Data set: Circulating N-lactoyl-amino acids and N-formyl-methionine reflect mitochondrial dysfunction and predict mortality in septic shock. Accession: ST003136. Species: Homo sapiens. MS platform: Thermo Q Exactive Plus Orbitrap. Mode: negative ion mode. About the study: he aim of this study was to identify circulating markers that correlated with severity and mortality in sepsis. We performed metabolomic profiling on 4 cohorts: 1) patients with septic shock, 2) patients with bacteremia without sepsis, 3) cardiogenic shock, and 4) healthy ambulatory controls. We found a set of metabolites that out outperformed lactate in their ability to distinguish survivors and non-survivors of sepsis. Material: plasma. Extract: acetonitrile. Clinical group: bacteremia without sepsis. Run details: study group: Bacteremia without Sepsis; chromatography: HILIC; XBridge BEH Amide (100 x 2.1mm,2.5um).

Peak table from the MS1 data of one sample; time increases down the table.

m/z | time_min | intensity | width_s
157.123 | 6.58 | 8.5e4 | 24
364.952 | 6.58 | 8.0e4 | 8
227.104 | 6.58 | 6.8e4 | 7
224.907 | 6.58 | 5.3e4 | 6
470.916 | 6.58 | 4.6e4 | 8
298.922 | 6.58 | 4.2e4 | 5
120.057 | 6.58 | 3.8e4 | 22
94.005 | 6.58 | 3.1e4 | 16
159.894 | 6.58 | 2.8e4 | 12
154.947 | 6.60 | 2.0e5 | 5
196.994 | 6.60 | 1.4e5 | 5
173.958 | 6.60 | 1.3e5 | 16
232.979 | 6.60 | 1.2e5 | 15
388.913 | 6.60 | 7.9e4 | 8
404.944 | 6.60 | 6.9e4 | 8
428.905 | 6.60 | 5.0e4 | 6
236.953 | 6.60 | 4.5e4 | 15
552.920 | 6.60 | 3.7e4 | 6
196.904 | 6.60 | 3.4e4 | 9
368.977 | 6.62 | 1.5e5 | 4
410.988 | 6.62 | 1.3e5 | 4
96.970 | 6.62 | 4.7e4 | 6
115.015 | 6.62 | 3.1e4 | 18
129.019 | 6.64 | 3.8e5 | 23
203.068 | 6.64 | 2.6e5 | 12
93.010 | 6.64 | 1.4e5 | 24
112.937 | 6.66 | 5.6e5 | 5
373.011 | 6.66 | 2.0e5 | 4
156.013 | 6.66 | 5.5e4 | 23
123.545 | 6.68 | 2.8e5 | 6
157.098 | 6.70 | 5.9e5 | 6
114.056 | 6.70 | 5.0e5 | 6
935.194 | 6.70 | 3.1e5 | 8
87.032 | 6.70 | 2.7e5 | 5
636.087 | 6.70 | 1.8e5 | 9
100.041 | 6.70 | 1.2e5 | 8
292.101 | 6.72 | 5.6e5 | 6
77.298 | 6.72 | 4.9e5 | 6
86.025 | 6.72 | 4.5e5 | 7
337.021 | 6.72 | 4.4e5 | 5
82.259 | 6.72 | 4.3e5 | 6
168.007 | 6.72 | 4.1e5 | 5
625.115 | 6.72 | 3.4e5 | 5
169.977 | 6.72 | 3.3e5 | 6
73.023 | 6.72 | 2.9e5 | 6
201.088 | 6.72 | 2.2e5 | 7
116.072 | 6.72 | 2.1e5 | 30
72.009 | 6.72 | 1.9e5 | 6
87.045 | 6.72 | 1.7e5 | 7
189.088 | 6.72 | 1.5e5 | 7
681.050 | 6.73 | 6.0e5 | 5
505.041 | 6.73 | 4.2e5 | 5
369.061 | 6.73 | 3.5e5 | 12
366.986 | 6.73 | 3.4e5 | 7
255.233 | 6.73 | 2.1e5 | 84
74.025 | 6.73 | 1.5e5 | 29
126.017 | 6.73 | 1.2e5 | 278
87.031 | 6.73 | 9.2e4 | 8
348.105 | 6.77 | 1.7e5 | 3
405.028 | 6.77 | 1.1e5 | 6
391.009 | 6.79 | 2.8e5 | 12
606.161 | 6.79 | 1.2e5 | 7
122.022 | 6.79 | 1.0e5 | 13
288.397 | 6.79 | 9.5e4 | 5
957.176 | 6.79 | 9.3e4 | 6
397.079 | 6.79 | 8.8e4 | 5
293.809 | 6.79 | 8.4e4 | 6
936.196 | 6.79 | 6.2e4 | 6
199.171 | 6.79 | 5.9e4 | 258
116.983 | 6.79 | 3.5e4 | 5
91.030 | 6.81 | 2.4e5 | 31
143.021 | 6.81 | 1.4e5 | 19
687.068 | 6.81 | 1.1e5 | 16
142.996 | 6.81 | 1.1e5 | 9
86.025 | 6.81 | 1.1e5 | 7
141.011 | 6.81 | 1.1e5 | 4
85.030 | 6.81 | 8.6e4 | 217
411.034 | 6.81 | 6.1e4 | 8
191.039 | 6.81 | 2.6e4 | 14
233.155 | 6.81 | 2.6e4 | 80
81.991 | 6.81 | 2.4e4 | 27
433.015 | 6.83 | 3.4e5 | 20
307.079 | 6.83 | 3.0e5 | 6
348.999 | 6.83 | 2.7e5 | 26
665.086 | 6.83 | 2.3e5 | 11
627.139 | 6.83 | 1.8e5 | 9
649.121 | 6.83 | 1.1e5 | 12
703.034 | 6.83 | 9.3e4 | 12
351.022 | 6.83 | 8.9e4 | 70
336.051 | 6.83 | 7.5e4 | 25
127.001 | 6.83 | 6.9e4 | 29
219.015 | 6.83 | 6.8e4 | 6
637.091 | 6.83 | 5.1e4 | 8
207.015 | 6.83 | 4.4e4 | 11
181.045 | 6.83 | 3.3e4 | 10
160.912 | 6.83 | 3.1e4 | 13
156.523 | 6.83 | 2.4e4 | 6
305.063 | 6.85 | 2.3e5 | 5
141.023 | 6.85 | 9.2e4 | 22
143.108 | 6.85 | 6.5e4 | 275
725.017 | 6.85 | 6.4e4 | 13
473.008 | 6.85 | 5.1e4 | 16
519.040 | 6.85 | 4.8e4 | 12
157.994 | 6.85 | 4.3e4 | 24
527.024 | 6.85 | 4.0e4 | 7
639.094 | 6.85 | 3.2e4 | 10
158.994 | 6.85 | 2.3e4 | 8
290.920 | 6.87 | 1.9e5 | 6
205.036 | 6.87 | 1.2e5 | 16
272.072 | 6.87 | 1.0e5 | 9
709.050 | 6.87 | 7.2e4 | 16
130.087 | 6.87 | 7.1e4 | 194
731.032 | 6.87 | 5.1e4 | 18
401.070 | 6.87 | 4.1e4 | 8
137.996 | 6.87 | 4.0e4 | 8
530.032 | 6.87 | 3.7e4 | 12
100.041 | 6.87 | 3.0e4 | 14
149.009 | 6.87 | 2.9e4 | 12
140.961 | 6.87 | 2.8e4 | 8
449.153 | 6.89 | 6.5e5 | 6
344.005 | 6.89 | 4.2e5 | 9
212.075 | 6.89 | 2.2e5 | 325
143.916 | 6.89 | 1.4e5 | 8
112.052 | 6.89 | 1.1e5 | 148
105.038 | 6.89 | 1.0e5 | 347
671.103 | 6.89 | 5.4e4 | 14
658.069 | 6.89 | 4.9e4 | 11
280.043 | 6.89 | 4.5e4 | 8
123.902 | 6.89 | 4.1e4 | 199
224.073 | 6.89 | 4.0e4 | 7
289.069 | 6.89 | 3.7e4 | 7
541.024 | 6.89 | 3.2e4 | 14
116.935 | 6.89 | 3.1e4 | 30
116.026 | 6.89 | 3.1e4 | 66
688.071 | 6.89 | 3.1e4 | 10
78.973 | 6.89 | 2.4e4 | 8
227.202 | 6.89 | 2.3e4 | 172
148.034 | 6.89 | 2.3e4 | 61
73.030 | 6.91 | 6.4e5 | 134
133.014 | 6.91 | 5.5e5 | 51
190.036 | 6.91 | 4.3e5 | 14
173.009 | 6.91 | 1.7e5 | 23
261.073 | 6.91 | 1.1e5 | 13
138.037 | 6.91 | 3.2e4 | 27
283.265 | 6.93 | 7.4e4 | 249
240.007 | 6.93 | 6.6e4 | 11
103.921 | 6.93 | 4.1e4 | 15
693.085 | 6.93 | 3.3e4 | 13
215.994 | 6.93 | 2.6e4 | 69
117.016 | 6.95 | 1.2e5 | 27
448.990 | 6.95 | 9.0e4 | 45
368.986 | 6.95 | 7.7e4 | 27
293.135 | 6.95 | 7.6e4 | 11
515.018 | 6.95 | 7.5e4 | 21
196.976 | 6.95 | 6.5e4 | 5
86.001 | 6.95 | 4.7e4 | 13
344.211 | 6.95 | 3.1e4 | 7
680.051 | 6.95 | 2.9e4 | 22
357.030 | 6.97 | 3.4e5 | 39
439.033 | 6.97 | 1.7e5 | 38
160.025 | 6.97 | 1.3e5 | 61
142.996 | 6.97 | 8.7e4 | 69
299.156 | 6.97 | 5.7e4 | 12
158.989 | 6.97 | 5.2e4 | 74
164.978 | 6.97 | 5.1e4 | 74
145.014 | 6.97 | 4.9e4 | 62
335.036 | 6.97 | 4.6e4 | 22
102.056 | 6.97 | 3.9e4 | 181
247.058 | 6.97 | 2.9e4 | 7
747.006 | 6.97 | 2.7e4 | 16
92.035 | 6.99 | 6.5e5 | 487
129.019 | 6.99 | 1.6e5 | 180
343.978 | 6.99 | 1.2e5 | 7
137.036 | 6.99 | 9.6e4 | 58
300.005 | 6.99 | 8.6e4 | 11
455.008 | 6.99 | 7.5e4 | 65
103.004 | 6.99 | 6.2e4 | 135
115.004 | 6.99 | 5.9e4 | 48
343.967 | 6.99 | 4.4e4 | 15
530.992 | 6.99 | 3.4e4 | 15
227.087 | 6.99 | 3.4e4 | 105
508.002 | 6.99 | 3.1e4 | 72
555.011 | 6.99 | 2.8e4 | 23
408.978 | 6.99 | 2.8e4 | 25
737.048 | 6.99 | 2.7e4 | 16
166.015 | 6.99 | 2.4e4 | 21
310.935 | 6.99 | 2.3e4 | 58
359.990 | 6.99 | 2.3e4 | 33
590.006 | 6.99 | 2.3e4 | 47
406.978 | 6.99 | 2.3e4 | 9
479.025 | 6.99 | 2.2e4 | 25
296.038 | 7.01 | 3.4e5 | 15
195.051 | 7.01 | 1.7e5 | 99
203.068 | 7.01 | 1.7e5 | 32
345.015 | 7.01 | 6.9e4 | 64
365.988 | 7.01 | 4.2e4 | 65
162.894 | 7.01 | 3.2e4 | 89
465.991 | 7.01 | 3.1e4 | 28
538.980 | 7.01 | 2.5e4 | 17
91.030 | 7.03 | 2.4e5 | 11
373.004 | 7.03 | 1.1e5 | 66
521.036 | 7.03 | 5.4e4 | 26
221.067 | 7.03 | 4.4e4 | 219
242.985 | 7.03 | 4.0e4 | 235
537.010 | 7.03 | 3.0e4 | 49
417.038 | 7.03 | 2.6e4 | 16
174.041 | 7.05 | 2.0e5 | 70
307.152 | 7.05 | 9.9e4 | 11
313.172 | 7.05 | 8.2e4 | 10
270.943 | 7.05 | 5.9e4 | 66
253.033 | 7.05 | 5.1e4 | 22
352.946 | 7.05 | 4.1e4 | 64
370.981 | 7.05 | 3.6e4 | 38
210.973 | 7.05 | 2.3e4 | 39
120.013 | 7.07 | 2.7e5 | 20
179.056 | 7.07 | 1.1e5 | 119
151.985 | 7.07 | 8.1e4 | 17
74.007 | 7.07 | 4.0e4 | 23
240.016 | 7.07 | 3.8e4 | 22
260.999 | 7.10 | 2.0e5 | 28
165.041 | 7.10 | 1.1e5 | 153
163.025 | 7.10 | 6.5e4 | 143
300.991 | 7.10 | 5.5e4 | 28
368.976 | 7.10 | 5.5e4 | 61
410.988 | 7.10 | 4.5e4 | 64
177.041 | 7.10 | 3.3e4 | 465
240.001 | 7.10 | 2.4e4 | 33
149.046 | 7.10 | 2.4e4 | 98
94.981 | 7.12 | 5.7e5 | 21
135.030 | 7.12 | 3.2e5 | 131
146.046 | 7.12 | 2.5e5 | 121
328.985 | 7.12 | 1.2e5 | 68
286.974 | 7.12 | 1.1e5 | 67
155.066 | 7.12 | 7.1e4 | 54
143.035 | 7.12 | 3.2e4 | 109
382.994 | 7.12 | 3.0e4 | 15
135.971 | 7.12 | 2.7e4 | 135
158.912 | 7.12 | 2.5e4 | 263
434.949 | 7.12 | 2.5e4 | 59
100.986 | 7.14 | 2.9e5 | 270
155.046 | 7.14 | 5.9e4 | 108
118.942 | 7.14 | 4.9e4 | 70
191.056 | 7.14 | 3.7e4 | 99
160.062 | 7.14 | 2.3e4 | 180
84.951 | 7.14 | 2.3e4 | 103
176.044 | 7.14 | 2.2e4 | 67
200.945 | 7.16 | 5.5e4 | 65
722.708 | 7.18 | 9.7e4 | 12
368.920 | 7.18 | 3.1e4 | 63
700.714 | 7.18 | 3.0e4 | 6
204.971 | 7.20 | 2.2e5 | 69
188.940 | 7.20 | 3.9e4 | 65
162.960 | 7.20 | 2.7e4 | 67
202.120 | 7.22 | 3.3e4 | 13
182.989 | 7.27 | 5.9e4 | 72
194.104 | 7.27 | 5.7e4 | 12
315.061 | 7.27 | 2.5e4 | 15
387.027 | 7.29 | 3.0e4 | 63
220.887 | 7.31 | 2.7e4 | 135
168.078 | 7.31 | 2.7e4 | 44
144.976 | 7.33 | 5.0e4 | 134
82.954 | 7.35 | 6.2e4 | 123
132.030 | 7.37 | 4.1e5 | 145
139.026 | 7.37 | 3.5e4 | 103
286.917 | 7.37 | 3.3e4 | 62
302.147 | 7.37 | 2.5e4 | 5
328.028 | 7.39 | 3.6e4 | 98
273.891 | 7.42 | 5.6e4 | 61
288.950 | 7.42 | 2.6e4 | 70
319.027 | 7.44 | 4.1e4 | 56
274.141 | 7.46 | 3.8e4 | 12
263.013 | 7.48 | 1.4e5 | 69
107.046 | 7.50 | 1.5e5 | 93
167.021 | 7.52 | 7.5e4 | 106
98.950 | 7.55 | 7.6e4 | 65
183.016 | 7.55 | 6.4e4 | 109
360.990 | 7.55 | 3.0e4 | 63
182.013 | 7.57 | 3.5e4 | 75
201.136 | 7.59 | 1.3e5 | 12
384.951 | 7.59 | 3.2e4 | 64
182.032 | 7.63 | 3.0e5 | 114
302.948 | 7.63 | 6.9e4 | 64
344.959 | 7.63 | 6.2e4 | 63
154.012 | 7.63 | 3.4e4 | 72
72.993 | 7.65 | 1.1e5 | 484
114.980 | 7.65 | 6.7e4 | 273
220.945 | 7.68 | 1.3e5 | 66
262.955 | 7.70 | 1.3e5 | 66
141.023 | 7.74 | 3.1e4 | 28
246.982 | 7.76 | 3.1e5 | 70
204.914 | 7.76 | 5.4e4 | 66
411.043 | 7.76 | 5.0e4 | 98
172.966 | 7.76 | 2.4e4 | 28
196.984 | 7.78 | 6.4e4 | 72
172.952 | 7.81 | 2.2e4 | 26
181.010 | 7.83 | 5.9e5 | 298
95.981 | 7.83 | 4.5e4 | 111
215.033 | 7.83 | 2.2e4 | 99
116.973 | 7.85 | 4.3e4 | 59
172.950 | 7.85 | 2.8e4 | 87
200.987 | 7.87 | 1.0e5 | 50
310.903 | 7.87 | 6.0e4 | 31
200.955 | 7.87 | 4.5e4 | 41
278.987 | 7.87 | 3.4e4 | 67
158.970 | 7.87 | 3.1e4 | 120
112.015 | 7.87 | 2.8e4 | 121
360.935 | 7.87 | 2.4e4 | 41
282.958 | 7.89 | 1.7e5 | 44
364.961 | 7.89 | 8.7e4 | 43
298.932 | 7.89 | 8.6e4 | 40
380.936 | 7.89 | 5.1e4 | 38
313.932 | 7.89 | 4.9e4 | 41
276.950 | 7.89 | 3.0e4 | 36
446.965 | 7.89 | 2.8e4 | 40
426.962 | 7.89 | 2.7e4 | 61
141.013 | 7.92 | 2.7e4 | 16
314.906 | 7.92 | 2.4e4 | 27
258.921 | 7.92 | 2.3e4 | 45
278.932 | 7.94 | 3.4e4 | 19
100.946 | 7.94 | 2.8e4 | 85
116.960 | 7.96 | 3.6e4 | 149
187.120 | 8.00 | 1.1e5 | 13
269.124 | 8.00 | 2.6e4 | 6
213.086 | 8.04 | 1.5e5 | 16
375.067 | 8.04 | 9.8e4 | 17
419.114 | 8.04 | 5.1e4 | 12
278.001 | 8.04 | 5.0e4 | 102
353.085 | 8.04 | 4.5e4 | 12
173.096 | 8.04 | 3.7e4 | 10
441.096 | 8.04 | 2.5e4 | 10
413.023 | 8.04 | 2.3e4 | 15
305.048 | 8.06 | 2.9e5 | 25
369.199 | 8.06 | 2.3e5 | 10
277.090 | 8.06 | 2.0e5 | 12
271.082 | 8.06 | 1.6e5 | 16
337.111 | 8.06 | 1.6e5 | 17
327.177 | 8.06 | 9.8e4 | 11
451.202 | 8.06 | 6.6e4 | 11
359.093 | 8.06 | 6.2e4 | 15
178.060 | 8.06 | 4.9e4 | 12
391.041 | 8.06 | 4.3e4 | 14
235.079 | 8.06 | 3.7e4 | 14
211.061 | 8.06 | 3.5e4 | 14
317.084 | 8.06 | 3.4e4 | 18
397.047 | 8.06 | 3.2e4 | 24
221.031 | 8.06 | 3.2e4 | 57
347.070 | 8.06 | 2.5e4 | 11
457.070 | 8.06 | 2.3e4 | 16
195.087 | 8.08 | 3.0e5 | 14
171.075 | 8.08 | 7.3e4 | 29
299.074 | 8.08 | 4.0e4 | 21
487.178 | 8.08 | 3.7e4 | 16
132.080 | 8.08 | 3.4e4 | 18
285.155 | 8.08 | 3.1e4 | 10
293.064 | 8.10 | 2.3e5 | 16
347.217 | 8.10 | 1.0e5 | 10
174.102 | 8.10 | 7.9e4 | 12
156.078 | 8.10 | 7.0e4 | 14
467.176 | 8.10 | 4.2e4 | 11
145.090 | 8.10 | 3.5e4 | 12
198.991 | 8.10 | 3.4e4 | 87
309.038 | 8.10 | 3.4e4 | 16
521.328 | 8.10 | 3.1e4 | 7
258.082 | 8.10 | 3.1e4 | 12
385.173 | 8.10 | 2.9e4 | 7
159.067 | 8.10 | 2.3e4 | 106
189.125 | 8.13 | 7.8e4 | 11
231.063 | 8.13 | 3.7e4 | 14
489.158 | 8.13 | 3.3e4 | 11
306.047 | 8.13 | 2.7e4 | 25
104.036 | 8.15 | 1.5e5 | 94
313.090 | 8.15 | 1.1e5 | 15
118.051 | 8.15 | 1.0e5 | 92
331.100 | 8.15 | 6.0e4 | 12
461.152 | 8.15 | 3.3e4 | 10
146.966 | 8.15 | 3.0e4 | 30
184.995 | 8.15 | 2.7e4 | 55
509.160 | 8.15 | 2.4e4 | 15
268.131 | 8.15 | 2.3e4 | 20
341.192 | 8.17 | 1.9e5 | 11
293.176 | 8.17 | 1.8e5 | 286
313.186 | 8.17 | 1.4e5 | 15
131.046 | 8.17 | 9.9e4 | 92
267.095 | 8.17 | 9.3e4 | 17
299.171 | 8.17 | 9.0e4 | 17
361.111 | 8.17 | 5.5e4 | 16
423.196 | 8.17 | 4.9e4 | 11
230.076 | 8.17 | 3.9e4 | 14
115.921 | 8.17 | 3.7e4 | 22
127.051 | 8.17 | 3.5e4 | 32
131.077 | 8.17 | 3.3e4 | 16
331.183 | 8.17 | 3.3e4 | 12
131.087 | 8.17 | 3.0e4 | 15
540.089 | 8.17 | 2.9e4 | 16
283.068 | 8.17 | 2.9e4 | 17
475.136 | 8.17 | 2.7e4 | 11
327.202 | 8.17 | 2.6e4 | 9
199.107 | 8.17 | 2.4e4 | 9
279.074 | 8.17 | 2.4e4 | 10
187.061 | 8.17 | 2.3e4 | 117
